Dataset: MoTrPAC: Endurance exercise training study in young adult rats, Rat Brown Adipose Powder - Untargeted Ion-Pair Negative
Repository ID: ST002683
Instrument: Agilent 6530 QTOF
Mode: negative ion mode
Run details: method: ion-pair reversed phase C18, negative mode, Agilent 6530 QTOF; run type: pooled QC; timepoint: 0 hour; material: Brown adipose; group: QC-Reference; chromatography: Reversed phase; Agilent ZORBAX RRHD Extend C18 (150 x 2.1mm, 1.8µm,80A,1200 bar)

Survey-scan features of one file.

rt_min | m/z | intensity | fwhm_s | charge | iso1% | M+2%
1.04 | 1060.003 | 3.7e4 | 7 | 1 | 57 | 20
1.04 | 1182.001 | 1.3e4 | 9 | - | - | -
1.04 | 1100.000 | 1.2e4 | 9 | - | - | -
1.04 | 693.022 | 1.1e4 | 8 | - | - | -
1.06 | 387.018 | 5.0e5 | 7 | - | - | -
1.06 | 141.015 | 4.4e5 | 10 | 1 | 5 | 1
1.06 | 648.995 | 3.8e5 | 8 | 1 | 17 | 11
1.06 | 305.017 | 3.6e5 | 7 | 1 | 10 | 2
1.06 | 59.013 | 6.6e4 | 12 | - | - | -
1.06 | 403.994 | 2.0e4 | 7 | - | - | -
1.08 | 320.990 | 5.8e4 | 7 | 1 | 10 | -
1.08 | 418.964 | 3.3e4 | 6 | 1 | 16 | 17
1.08 | 1024.920 | 2.2e4 | 6 | 1 | 30 | 40
1.08 | 404.991 | 1.7e4 | 7 | - | - | -
1.08 | 1066.987 | 1.6e4 | 7 | 2 | 68 | -
1.08 | 1198.478 | 9.5e3 | 7 | - | - | -
1.09 | 730.996 | 3.8e5 | 8 | 1 | 20 | 12
1.09 | 566.994 | 3.6e5 | 7 | 1 | 15 | -
1.09 | 812.997 | 2.9e5 | 7 | - | - | -
1.09 | 894.998 | 2.2e5 | 8 | 1 | 24 | 14
1.09 | 746.969 | 2.1e5 | 7 | 1 | 20 | 18
1.09 | 828.970 | 1.9e5 | 7 | 1 | 22 | 19
1.09 | 910.972 | 1.7e5 | 7 | 1 | 24 | 22
1.09 | 664.968 | 1.7e5 | 7 | 1 | 19 | 18
1.09 | 992.972 | 1.6e5 | 7 | 1 | 26 | 19
1.09 | 582.967 | 1.4e5 | 7 | 1 | 15 | 16
1.09 | 1059.000 | 1.3e5 | 7 | - | - | -
1.09 | 1074.974 | 1.2e5 | 7 | 1 | 31 | 24
1.09 | 1156.975 | 8.6e4 | 7 | 1 | 38 | 23
1.09 | 1008.946 | 7.7e4 | 6 | 1 | 27 | 30
1.09 | 926.945 | 7.0e4 | 6 | 1 | 27 | 31
1.09 | 844.944 | 6.9e4 | 6 | 1 | 23 | 28
1.09 | 500.966 | 6.7e4 | 7 | 1 | 14 | 16
1.09 | 762.942 | 6.6e4 | 6 | 1 | 20 | 24
1.09 | 1090.947 | 6.4e4 | 6 | 1 | 34 | 29
1.09 | 1172.948 | 5.1e4 | 6 | 1 | 37 | -
1.09 | 680.942 | 4.9e4 | 6 | 1 | 20 | 26
1.09 | 978.002 | 4.6e4 | 7 | 1 | 59 | -
1.09 | 598.940 | 2.9e4 | 6 | 1 | 16 | 23
1.09 | 1106.921 | 2.3e4 | 5 | - | - | -
1.09 | 942.919 | 2.1e4 | 6 | 1 | 28 | 37
1.09 | 1188.921 | 2.0e4 | 5 | - | - | -
1.09 | 860.917 | 1.8e4 | 6 | 1 | 25 | 35
1.09 | 1107.984 | 1.7e4 | 9 | 1 | 60 | -
1.09 | 1148.987 | 1.7e4 | 9 | 1 | 56 | -
1.09 | 1189.984 | 1.6e4 | 7 | 1 | 59 | -
1.09 | 984.987 | 1.6e4 | 8 | 1 | 51 | -
1.09 | 1115.975 | 1.5e4 | 9 | 1 | 99 | -
1.09 | 1025.986 | 1.5e4 | 8 | 1 | 57 | -
1.09 | 778.916 | 1.5e4 | 6 | - | - | -
1.09 | 1017.998 | 1.4e4 | 9 | - | - | -
1.09 | 1197.977 | 1.3e4 | 9 | - | - | -
1.09 | 1033.974 | 1.3e4 | 8 | 2 | 64 | -
1.09 | 1123.962 | 1.2e4 | 6 | - | - | -
1.09 | 1157.478 | 1.2e4 | 8 | 1 | 50 | -
1.09 | 1164.963 | 1.2e4 | 6 | 1 | 70 | -
1.09 | 943.984 | 1.2e4 | 6 | 2 | 61 | -
1.09 | 1010.008 | 1.2e4 | 8 | - | - | -
1.09 | 516.939 | 1.1e4 | 6 | - | - | -
1.09 | 1082.964 | 1.1e4 | 6 | 1 | 70 | -
1.09 | 1149.490 | 1.0e4 | 8 | 2 | 88 | -
1.09 | 1041.960 | 1.0e4 | 6 | - | - | -
1.09 | 696.915 | 9.7e3 | 6 | - | - | -
1.09 | 1116.477 | 9.6e3 | 6 | 2 | 159 | -
1.16 | 593.016 | 4.9e4 | 6 | - | - | -
1.16 | 675.018 | 4.7e4 | 5 | - | - | -
1.16 | 511.014 | 4.5e4 | 6 | - | - | -
1.16 | 526.987 | 2.8e4 | 6 | - | - | -
1.16 | 952.966 | 1.8e4 | 11 | - | - | -
1.16 | 537.015 | 1.2e4 | 5 | - | - | -
1.16 | 373.009 | 1.0e4 | 5 | - | - | -
1.16 | 455.011 | 1.0e4 | 5 | - | - | -
1.18 | 347.010 | 2.7e4 | 6 | - | - | -
1.18 | 143.990 | 2.7e4 | 4 | - | - | -
1.18 | 429.013 | 2.2e4 | 6 | - | - | -
1.18 | 562.987 | 1.3e4 | 4 | - | - | -
1.18 | 127.000 | 1.3e4 | 4 | - | - | -
1.18 | 644.989 | 1.1e4 | 4 | - | - | -
1.18 | 726.991 | 1.1e4 | 4 | - | - | -
1.19 | 217.002 | 2.8e4 | 4 | - | - | -
1.19 | 234.975 | 1.8e4 | 4 | - | - | -
1.19 | 116.928 | 1.4e4 | 4 | - | - | -
1.19 | 299.006 | 1.4e4 | 4 | - | - | -
1.19 | 398.981 | 1.1e4 | 5 | - | - | -
1.23 | 179.056 | 5.7e4 | 4 | 1 | 7 | -
1.23 | 104.035 | 3.0e4 | 4 | - | - | -
1.23 | 242.080 | 2.5e4 | 6 | 1 | 11 | -
1.23 | 239.077 | 2.0e4 | 4 | - | - | -
1.23 | 131.046 | 1.9e4 | 3 | - | - | -
1.23 | 331.127 | 1.6e4 | 6 | - | - | -
1.24 | 145.062 | 1.2e5 | 7 | 1 | 7 | -
1.24 | 316.117 | 3.8e4 | 5 | 1 | 11 | -
1.24 | 402.165 | 3.8e4 | 5 | 1 | 16 | -
1.24 | 638.212 | 1.7e4 | 4 | - | - | -
1.26 | 381.110 | 1.3e5 | 5 | 1 | 14 | 6
1.26 | 631.139 | 5.1e4 | 5 | - | - | -
1.26 | 756.154 | 3.5e4 | 4 | - | - | -
1.26 | 506.124 | 3.0e4 | 5 | - | - | -
1.26 | 1006.182 | 1.7e4 | 3 | - | - | -
1.26 | 214.049 | 1.6e4 | 8 | - | - | -
1.26 | 763.226 | 1.4e4 | 4 | - | - | -
1.26 | 271.004 | 1.2e4 | 7 | 1 | 13 | -
1.26 | 888.242 | 1.1e4 | 4 | - | - | -
1.28 | 124.008 | 4.8e5 | 7 | 1 | 3 | 5
1.28 | 499.051 | 6.8e4 | 4 | 1 | 14 | 21
1.28 | 249.022 | 6.4e4 | 5 | - | - | -
1.28 | 749.080 | 3.2e4 | 4 | 1 | 21 | 30
1.28 | 624.066 | 3.1e4 | 4 | 1 | 21 | 27
1.28 | 79.958 | 2.8e4 | 7 | - | - | -
1.28 | 111.947 | 2.6e4 | 7 | - | - | -
1.28 | 874.096 | 2.5e4 | 4 | - | - | -
1.28 | 881.168 | 2.3e4 | 4 | - | - | -
1.28 | 325.125 | 2.3e4 | 8 | 1 | 15 | -
1.28 | 999.109 | 1.3e4 | 4 | - | - | -
1.28 | 1131.197 | 1.2e4 | 4 | 1 | 41 | -
1.29 | 278.981 | 2.9e4 | 4 | 1 | 16 | 6
1.29 | 630.121 | 1.8e4 | 4 | - | - | -
1.29 | 505.107 | 1.6e4 | 5 | - | - | -
1.29 | 89.025 | 1.1e4 | 8 | - | - | -
1.31 | 286.060 | 1.3e4 | 5 | 1 | 12 | -
1.31 | 298.114 | 1.1e4 | 6 | - | - | -
1.31 | 387.165 | 1.1e4 | 4 | - | - | -
1.33 | 367.106 | 1.5e5 | 4 | 1 | 15 | -
1.33 | 366.111 | 3.8e4 | 4 | - | - | -
1.33 | 88.041 | 2.8e4 | 5 | - | - | -
1.33 | 130.063 | 2.3e4 | 6 | - | - | -
1.33 | 118.052 | 1.9e4 | 6 | - | - | -
1.33 | 310.127 | 1.9e4 | 4 | - | - | -
1.34 | 157.038 | 1.2e4 | 5 | - | - | -
1.36 | 114.056 | 9.6e3 | 4 | - | - | -
1.39 | 173.093 | 1.2e4 | 4 | - | - | -
1.41 | 140.012 | 3.7e4 | 6 | - | - | -
1.41 | 242.080 | 1.6e4 | 5 | - | - | -
1.41 | 78.960 | 1.4e4 | 7 | - | - | -
1.41 | 323.079 | 1.1e4 | 5 | 1 | 18 | -
1.43 | 116.073 | 3.5e4 | 7 | 1 | 7 | -
1.43 | 279.075 | 1.4e4 | 7 | 1 | 24 | -
1.43 | 121.089 | 1.1e4 | 7 | - | - | -
1.44 | 296.136 | 1.6e4 | 9 | 1 | 15 | -
1.44 | 274.062 | 1.1e4 | 10 | 1 | 17 | -
1.46 | 198.076 | 1.1e4 | 10 | 1 | 11 | -
1.63 | 303.014 | 1.1e4 | 9 | 1 | 30 | -
1.66 | 319.984 | 1.1e4 | 12 | - | - | -
1.79 | 306.033 | 1.3e4 | 9 | - | - | -
1.79 | 388.036 | 1.1e4 | 9 | 1 | 24 | -
1.79 | 328.108 | 9.7e3 | 8 | 1 | 21 | -
1.81 | 148.044 | 1.7e4 | 8 | 1 | 9 | -
1.81 | 230.047 | 1.3e4 | 9 | 1 | 11 | -
1.84 | 226.084 | 1.1e4 | 12 | 1 | 19 | -
1.99 | 299.007 | 2.8e4 | 23 | - | - | -
1.99 | 216.855 | 1.1e4 | 19 | - | - | -
2.01 | 456.996 | 1.2e4 | 19 | 1 | 18 | -
2.04 | 217.003 | 5.6e4 | 26 | 1 | 7 | -
2.04 | 381.010 | 2.4e4 | 20 | 1 | 16 | -
2.04 | 374.994 | 1.6e4 | 19 | 1 | 13 | 9
2.06 | 141.017 | 3.0e4 | 42 | - | - | -
2.06 | 463.013 | 1.7e4 | 19 | - | - | -
2.06 | 398.982 | 1.6e4 | 23 | - | - | -
2.06 | 480.985 | 1.3e4 | 22 | - | - | -
2.06 | 236.972 | 1.3e4 | 43 | - | - | -
2.06 | 556.971 | 1.3e4 | 19 | 1 | 25 | 44
2.06 | 538.999 | 1.0e4 | 17 | 1 | 26 | -
2.08 | 474.969 | 1.4e4 | 20 | 1 | 18 | 42
2.08 | 316.979 | 1.0e4 | 43 | - | - | -
2.09 | 234.976 | 2.9e4 | 81 | - | - | -
2.16 | 338.056 | 1.1e4 | 8 | - | - | -
2.18 | 262.069 | 9.5e3 | 8 | - | - | -
2.19 | 180.066 | 3.6e4 | 9 | 1 | 12 | -
2.21 | 333.143 | 1.0e4 | 7 | - | - | -
2.26 | 151.026 | 2.4e4 | 12 | 1 | 8 | -
2.33 | 452.083 | 1.2e4 | 23 | 1 | 19 | -
2.34 | 376.099 | 1.0e4 | 23 | - | - | -
2.36 | 370.080 | 1.9e4 | 22 | 1 | 16 | -
2.37 | 212.091 | 2.6e4 | 10 | 1 | 9 | -
2.37 | 130.945 | 2.0e4 | 18 | - | - | -
2.37 | 310.152 | 1.0e4 | 7 | - | - | -
2.39 | 130.088 | 3.3e4 | 8 | 1 | 7 | -
2.39 | 374.158 | 2.9e4 | 7 | 1 | 20 | 6
2.39 | 283.165 | 2.6e4 | 6 | 1 | 13 | -
2.39 | 365.170 | 2.1e4 | 7 | 1 | 10 | -
2.39 | 289.185 | 1.9e4 | 6 | 1 | 9 | -
2.39 | 359.151 | 1.8e4 | 8 | - | - | -
2.39 | 441.154 | 1.6e4 | 9 | 1 | 20 | -
2.39 | 447.173 | 1.5e4 | 8 | - | - | -
2.39 | 294.096 | 1.4e4 | 21 | - | - | -
2.39 | 436.244 | 1.4e4 | 6 | 1 | 22 | -
2.39 | 518.247 | 1.3e4 | 6 | 1 | 20 | -
2.39 | 136.108 | 1.2e4 | 8 | - | - | -
2.39 | 306.053 | 1.2e4 | 11 | - | - | -
2.39 | 132.924 | 1.1e4 | 18 | - | - | -
2.39 | 442.263 | 1.1e4 | 6 | - | - | -
2.39 | 430.225 | 1.0e4 | 6 | 1 | 21 | -
2.41 | 116.929 | 1.2e5 | 17 | - | - | -
2.41 | 243.063 | 6.2e4 | 14 | 1 | 12 | 3
2.41 | 288.077 | 2.5e4 | 12 | 1 | 17 | -
2.41 | 380.178 | 1.2e4 | 8 | - | - | -
2.41 | 218.112 | 1.1e4 | 9 | - | - | -
2.42 | 99.926 | 1.1e4 | 19 | - | - | -
2.42 | 388.053 | 1.0e4 | 22 | 1 | 20 | 47
2.46 | 117.930 | 1.4e4 | 16 | - | - | -
2.47 | 359.004 | 1.3e4 | 15 | 1 | 18 | 91
2.47 | 325.066 | 1.3e4 | 15 | - | - | -
2.52 | 158.939 | 1.3e4 | 39 | - | - | -
2.56 | 463.012 | 1.2e4 | 18 | - | - | -
2.56 | 556.971 | 1.0e4 | 19 | - | - | -
2.57 | 299.006 | 2.1e4 | 22 | 1 | 11 | -
2.57 | 381.009 | 1.7e4 | 22 | 1 | 17 | -
2.57 | 474.968 | 1.2e4 | 24 | - | - | -
2.57 | 392.965 | 1.0e4 | 20 | - | - | -
2.59 | 398.982 | 1.2e4 | 30 | 1 | 18 | 45
2.59 | 480.985 | 1.1e4 | 20 | - | - | -
2.66 | 980.016 | 3.4e5 | 4 | 1 | 23 | -
2.66 | 1037.931 | 1.2e5 | 4 | 1 | 31 | 9
2.66 | 982.992 | 2.3e4 | 4 | - | - | -
2.66 | 1051.945 | 2.1e4 | 4 | - | - | -
2.66 | 1079.939 | 1.1e4 | 4 | - | - | -
3.02 | 129.061 | 1.0e4 | 11 | 1 | 11 | -
3.16 | 216.854 | 1.2e4 | 85 | - | - | -
3.62 | 267.074 | 1.8e4 | 10 | 1 | 15 | -
3.64 | 158.939 | 1.5e4 | 39 | - | - | -
3.74 | 331.046 | 1.2e4 | 7 | 1 | 17 | -
3.74 | 245.971 | 1.2e4 | 7 | - | - | -
3.76 | 146.046 | 3.2e4 | 8 | 1 | 8 | -
3.76 | 315.081 | 3.0e4 | 6 | 1 | 14 | 3
3.76 | 349.019 | 1.0e4 | 6 | 1 | 18 | 37
3.84 | 267.074 | 1.8e4 | 8 | 1 | 19 | -
3.94 | 141.017 | 1.6e4 | 30 | - | - | -
3.99 | 381.009 | 9.9e3 | 27 | - | - | -
4.04 | 299.006 | 1.3e4 | 29 | - | - | -
4.19 | 217.003 | 3.6e4 | 30 | - | - | -
4.27 | 124.008 | 1.1e4 | 13 | - | - | -
4.40 | 266.946 | 9.5e3 | 11 | - | - | -
4.42 | 167.021 | 3.8e4 | 9 | 1 | 7 | -
4.44 | 980.017 | 4.0e5 | 3 | 1 | 23 | 4
4.44 | 1037.930 | 7.4e4 | 3 | 1 | 30 | -
4.44 | 1079.940 | 2.6e4 | 3 | - | - | -
4.44 | 1051.945 | 2.2e4 | 3 | - | - | -
4.44 | 165.005 | 1.8e4 | 11 | - | - | -
4.44 | 197.032 | 1.3e4 | 12 | - | - | -
4.45 | 183.016 | 2.4e4 | 10 | 1 | 7 | -
4.69 | 322.061 | 1.2e4 | 8 | 1 | 18 | -
4.70 | 164.072 | 1.7e4 | 7 | 1 | 10 | -
4.99 | 547.121 | 1.4e4 | 10 | 1 | 19 | -
5.00 | 487.100 | 1.3e4 | 10 | 1 | 20 | -
5.02 | 286.060 | 1.1e4 | 9 | - | - | -
5.19 | 425.081 | 3.7e4 | 8 | 1 | 46 | 15
5.32 | 445.053 | 2.0e4 | 8 | 1 | 17 | -
5.32 | 267.935 | 1.1e4 | 94 | - | - | -
5.37 | 333.059 | 1.3e4 | 5 | - | - | -
5.39 | 365.919 | 1.0e4 | 126 | 1 | 22 | -
5.42 | 189.957 | 9.7e3 | 122 | - | - | -
5.48 | 249.978 | 1.6e4 | 129 | - | - | -
5.55 | 273.039 | 1.7e4 | 6 | - | - | -
5.62 | 158.939 | 2.7e4 | 88 | - | - | -
5.63 | 291.989 | 2.0e4 | 128 | 1 | 16 | -
5.65 | 648.200 | 4.6e4 | 6 | 1 | 27 | 11
5.67 | 324.094 | 1.3e4 | 6 | 1 | 11 | -
5.70 | 173.010 | 1.5e4 | 6 | - | - | -
5.70 | 440.106 | 1.1e4 | 5 | 1 | 26 | -
5.70 | 132.924 | 1.0e4 | 28 | - | - | -
5.72 | 134.047 | 3.0e4 | 6 | - | - | -
5.72 | 326.111 | 2.2e4 | 6 | 1 | 19 | -
5.72 | 266.090 | 1.3e4 | 6 | - | - | -
5.72 | 439.044 | 1.1e4 | 6 | 1 | 20 | -
5.72 | 382.031 | 9.5e3 | 7 | 1 | 22 | 39
5.87 | 310.203 | 3.3e4 | 5 | 1 | 20 | -
5.87 | 59.015 | 3.1e4 | 6 | 1 | 3 | -
5.87 | 130.945 | 2.0e4 | 8 | - | - | -
5.95 | 298.025 | 1.5e4 | 5 | - | - | -
5.97 | 96.971 | 6.4e4 | 5 | - | - | -
5.97 | 194.947 | 4.5e4 | 4 | - | - | -
5.97 | 292.924 | 2.0e4 | 5 | - | - | -
5.97 | 176.937 | 2.0e4 | 4 | - | - | -
5.97 | 314.907 | 1.6e4 | 5 | - | - | -
5.97 | 191.021 | 1.5e4 | 5 | 1 | 10 | -
5.97 | 346.297 | 1.5e4 | 5 | 1 | 25 | -
5.97 | 412.883 | 9.8e3 | 5 | - | - | -
5.98 | 78.961 | 1.9e4 | 5 | - | - | -
6.05 | 134.895 | 1.4e5 | 17 | - | - | -
6.05 | 136.892 | 4.7e4 | 18 | - | - | -
6.05 | 135.895 | 1.5e4 | 17 | - | - | -
6.05 | 399.949 | 1.1e4 | 17 | 1 | 37 | 67
6.08 | 980.016 | 9.6e4 | 3 | 1 | 23 | 5
6.10 | 955.973 | 3.0e5 | 3 | 1 | 21 | 37
6.10 | 70.947 | 1.6e4 | 19 | - | - | -
6.20 | 72.944 | 1.0e4 | 19 | - | - | -
6.32 | 217.003 | 1.4e4 | 4 | - | - | -
6.38 | 1010.027 | 1.2e4 | 7 | 1 | 28 | 7
6.40 | 89.025 | 7.1e4 | 9 | 1 | 5 | -
6.43 | 307.035 | 3.4e4 | 9 | 1 | 10 | 4
6.43 | 313.052 | 2.1e4 | 8 | 1 | 11 | -
6.43 | 128.036 | 1.5e4 | 6 | 1 | 8 | -
6.45 | 201.038 | 5.3e4 | 10 | 1 | 8 | -
6.45 | 419.049 | 2.4e4 | 7 | 1 | 12 | -
6.45 | 425.066 | 1.2e4 | 5 | 1 | 12 | -
6.47 | 389.038 | 1.7e4 | 6 | 1 | 13 | -
6.47 | 277.025 | 1.7e4 | 8 | 1 | 10 | -
6.48 | 359.027 | 1.4e4 | 6 | 1 | 14 | -
6.50 | 247.014 | 2.1e4 | 10 | 1 | 7 | -
6.50 | 329.017 | 1.6e4 | 9 | 1 | 14 | -
6.50 | 171.028 | 1.3e4 | 10 | - | - | -
6.50 | 204.966 | 1.1e4 | 10 | - | - | -
6.60 | 265.043 | 2.7e4 | 7 | - | - | -
6.62 | 134.895 | 1.3e4 | 20 | - | - | -
6.62 | 96.970 | 1.3e4 | 11 | - | - | -
6.63 | 203.083 | 8.8e4 | 7 | 1 | 12 | 30
6.63 | 285.086 | 2.9e4 | 7 | 1 | 15 | 41
6.63 | 94.926 | 1.0e4 | 7 | - | - | -
6.63 | 146.984 | 9.8e3 | 15 | - | - | -
6.65 | 361.072 | 2.4e4 | 7 | 1 | 20 | 33
6.65 | 443.076 | 1.6e4 | 7 | 1 | 25 | 44
6.65 | 92.929 | 1.5e4 | 8 | - | - | -
6.65 | 429.154 | 1.2e4 | 5 | 1 | 32 | 71
6.65 | 367.089 | 1.0e4 | 7 | 1 | 18 | 35
6.75 | 234.976 | 2.5e4 | 23 | - | - | -
6.75 | 340.996 | 1.4e4 | 20 | - | - | -
6.75 | 398.982 | 1.0e4 | 19 | 1 | 22 | 47
6.75 | 274.992 | 9.8e3 | 5 | - | - | -
6.77 | 116.929 | 3.7e4 | 23 | - | - | -
6.77 | 171.007 | 3.2e4 | 6 | - | - | -
6.77 | 350.978 | 1.7e4 | 5 | - | - | -
6.77 | 253.010 | 1.1e4 | 5 | - | - | -
6.77 | 432.981 | 1.1e4 | 5 | - | - | -
6.80 | 297.036 | 2.7e4 | 6 | 1 | 10 | -
6.80 | 349.047 | 1.1e4 | 8 | - | - | -
6.80 | 300.985 | 1.1e4 | 14 | - | - | -
6.82 | 387.058 | 2.9e4 | 7 | 1 | 15 | -
6.82 | 343.032 | 2.4e4 | 13 | 1 | 15 | -
6.82 | 218.981 | 1.7e4 | 8 | - | - | -
6.82 | 423.066 | 1.5e4 | 6 | - | - | -
6.82 | 425.035 | 1.4e4 | 13 | - | - | -
6.82 | 160.999 | 1.2e4 | 6 | - | - | -
6.83 | 229.070 | 1.4e5 | 5 | 1 | 10 | -
6.83 | 103.040 | 7.7e4 | 5 | 1 | 5 | -
6.83 | 349.081 | 6.5e4 | 4 | 1 | 17 | -
6.83 | 355.099 | 5.6e4 | 4 | 1 | 14 | -
6.83 | 475.110 | 5.4e4 | 4 | 1 | 22 | -
6.83 | 431.084 | 5.1e4 | 5 | 1 | 17 | -
6.83 | 305.055 | 4.4e4 | 6 | - | - | -
6.83 | 261.029 | 3.3e4 | 8 | 1 | 9 | -
6.83 | 185.043 | 3.2e4 | 7 | 1 | 7 | -
6.83 | 493.083 | 3.1e4 | 4 | 1 | 18 | 39
6.83 | 263.007 | 2.9e4 | 6 | 1 | 16 | -
6.83 | 389.037 | 2.9e4 | 5 | 1 | 21 | 49
6.83 | 367.054 | 2.7e4 | 4 | 1 | 15 | -
6.83 | 557.113 | 2.4e4 | 5 | 1 | 26 | -
6.83 | 437.102 | 2.1e4 | 5 | 1 | 15 | -
6.83 | 601.139 | 2.0e4 | 4 | - | - | -
6.83 | 311.072 | 2.0e4 | 6 | 1 | 18 | -
6.83 | 481.128 | 2.0e4 | 4 | 1 | 23 | -
6.83 | 345.011 | 1.6e4 | 7 | 1 | 17 | 46
6.83 | 619.112 | 1.6e4 | 4 | - | - | -
6.83 | 513.087 | 1.5e4 | 6 | - | - | -
6.83 | 515.066 | 1.5e4 | 5 | 1 | 28 | -
6.83 | 469.059 | 1.5e4 | 6 | 1 | 22 | -
6.83 | 393.075 | 1.3e4 | 6 | - | - | -
6.85 | 188.018 | 1.1e4 | 5 | - | - | -
6.87 | 454.088 | 1.3e4 | 5 | 1 | 21 | -
6.88 | 80.918 | 1.2e5 | 5 | - | - | -
6.88 | 300.048 | 2.6e4 | 17 | - | - | -
6.88 | 132.924 | 1.8e4 | 8 | - | - | -
6.88 | 448.071 | 1.4e4 | 5 | - | - | -
6.88 | 189.041 | 1.1e4 | 7 | - | - | -
6.88 | 115.921 | 9.9e3 | 15 | - | - | -
6.90 | 306.077 | 3.0e5 | 6 | 1 | 14 | 5
6.90 | 78.920 | 9.8e4 | 5 | - | - | -
6.90 | 328.059 | 8.0e4 | 7 | 1 | 15 | 7
6.90 | 635.143 | 3.7e4 | 5 | 1 | 26 | 14
6.90 | 406.004 | 1.4e4 | 7 | - | - | -
6.90 | 388.004 | 1.1e4 | 4 | - | - | -
6.90 | 180.842 | 1.1e4 | 6 | - | - | -
6.90 | 272.089 | 1.0e4 | 6 | - | - | -
6.90 | 178.845 | 1.0e4 | 6 | - | - | -
6.92 | 404.046 | 2.1e4 | 7 | 1 | 18 | -
6.92 | 391.054 | 1.3e4 | 6 | 1 | 13 | -
6.92 | 410.062 | 1.3e4 | 6 | 1 | 23 | -
6.92 | 350.041 | 1.2e4 | 7 | - | - | -
6.92 | 657.125 | 1.1e4 | 4 | 1 | 28 | -
6.92 | 486.048 | 1.1e4 | 7 | - | - | -
6.93 | 166.018 | 1.3e4 | 6 | - | - | -
7.02 | 236.973 | 1.2e4 | 58 | - | - | -
7.03 | 234.977 | 2.5e4 | 57 | - | - | -
7.10 | 498.984 | 1.1e4 | 35 | 1 | 22 | -
7.11 | 217.004 | 6.6e4 | 58 | 1 | 8 | -
7.11 | 505.001 | 1.6e4 | 35 | 1 | 18 | -
7.13 | 422.998 | 2.4e4 | 35 | - | - | -
7.20 | 744.106 | 4.2e4 | 6 | 1 | 29 | 8
7.20 | 760.075 | 2.7e4 | 6 | 1 | 25 | -
7.20 | 747.081 | 1.8e4 | 6 | 1 | 23 | 10
7.21 | 662.103 | 4.1e5 | 6 | 1 | 25 | 6
7.21 | 540.055 | 2.5e5 | 6 | 1 | 19 | 4
7.21 | 684.084 | 3.5e4 | 6 | 1 | 26 | 7
7.21 | 993.657 | 2.7e4 | 5 | 2 | 76 | -
7.21 | 562.037 | 2.0e4 | 6 | 1 | 20 | -
7.21 | 725.098 | 1.9e4 | 6 | 1 | 29 | -
7.21 | 662.606 | 1.8e4 | 6 | - | - | -
7.21 | 644.039 | 1.8e4 | 6 | 1 | 23 | -
7.21 | 720.057 | 1.5e4 | 6 | 1 | 32 | 34
7.21 | 1004.649 | 1.4e4 | 5 | 2 | 86 | -
7.21 | 762.029 | 1.3e4 | 6 | 1 | 51 | -
